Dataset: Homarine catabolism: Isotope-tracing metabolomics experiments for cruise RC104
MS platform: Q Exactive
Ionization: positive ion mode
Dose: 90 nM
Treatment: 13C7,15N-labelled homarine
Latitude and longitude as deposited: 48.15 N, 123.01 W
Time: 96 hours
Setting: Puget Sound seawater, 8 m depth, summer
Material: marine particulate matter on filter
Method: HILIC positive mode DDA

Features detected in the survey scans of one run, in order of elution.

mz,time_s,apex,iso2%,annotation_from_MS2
116.0020,1420,3.1e5,-,
118.0350,1420,2.6e5,19,
195.9742,1422,8.6e4,-,
95.0495,1425,6.9e5,-,
122.0063,1437,1.4e6,13,
96.9576,1437,3.9e5,-,
137.9837,1438,4.7e5,-,
123.0071,1439,1.6e5,-,
140.0167,1439,8.6e4,-,
163.0326,1441,2.0e5,-,
165.0120,1441,9.1e4,-,
136.9496,1442,3.1e5,-,
203.9554,1442,2.7e5,-,
102.0341,1442,2.0e5,-,
124.0437,1444,1.2e5,-,
120.9723,1445,1.7e6,-,
162.9289,1445,8.5e5,-,
161.9986,1445,1.4e5,15,
202.9213,1446,1.3e6,-,
187.9446,1446,3.4e5,-,
122.9698,1448,2.3e5,-,
189.9571,1448,8.6e4,-,
128.9254,1450,1.0e5,-,
128.9792,1450,8.3e4,-,
90.5263,1451,1.7e5,-,
229.9496,1451,9.5e4,-,
95.0495,1455,1.0e6,-,
104.0708,1455,1.1e5,-,
187.9779,1455,9.3e4,-,
160.9646,1455,8.6e4,-,
129.3329,1456,1.8e5,-,
128.9801,1458,1.4e5,-,
62.9824,1459,1.8e7,-,
94.5459,1459,1.5e5,-,
254.9130,1459,9.1e4,-,
215.0889,1460,1.2e5,-,
128.5754,1461,2.4e5,-,
129.3329,1461,2.2e5,-,
242.9138,1461,8.7e4,-,
293.9083,1462,1.9e5,-,
128.9259,1462,1.5e5,-,
95.0495,1463,1.0e6,-,
74.0606,1463,6.8e5,-,
588.8705,1463,8.4e4,-,
62.9792,1464,1.1e5,-,
418.8468,1465,9.4e4,-,
374.8831,1465,9.2e4,-,
129.3331,1467,2.1e5,-,
105.0426,1469,5.1e5,-,
128.9262,1469,1.5e5,-,
84.0561,1469,1.1e5,-,
665.8190,1470,1.5e5,-,
130.9576,1471,1.2e6,-,
128.9805,1471,1.5e5,-,
402.8693,1471,1.4e5,-,
128.9265,1472,1.8e5,-,
104.0708,1473,8.9e4,-,
128.9719,1473,8.6e4,-,
104.0085,1475,2.0e5,-,
128.9805,1476,1.8e5,-,
561.8273,1478,9.8e4,-,
128.9266,1481,1.7e5,-,
95.0495,1482,1.1e6,-,
104.0085,1483,1.6e5,-,
128.8169,1483,1.0e5,-,
62.9824,1484,2.4e7,-,
128.9267,1484,1.6e5,-,
128.8762,1486,1.8e5,-,
128.5753,1487,3.1e5,-,
129.3331,1487,2.9e5,-,
129.0303,1487,2.1e5,-,
797.8061,1487,1.0e5,-,
126.1026,1487,1.0e5,-,C6H12N3+
603.8188,1487,9.4e4,-,
802.7828,1488,1.0e5,-,
128.9804,1490,1.9e5,-,
95.0495,1491,9.3e5,-,
128.8765,1491,1.3e5,-,
128.9269,1493,1.8e5,-,
129.3330,1497,3.1e5,-,
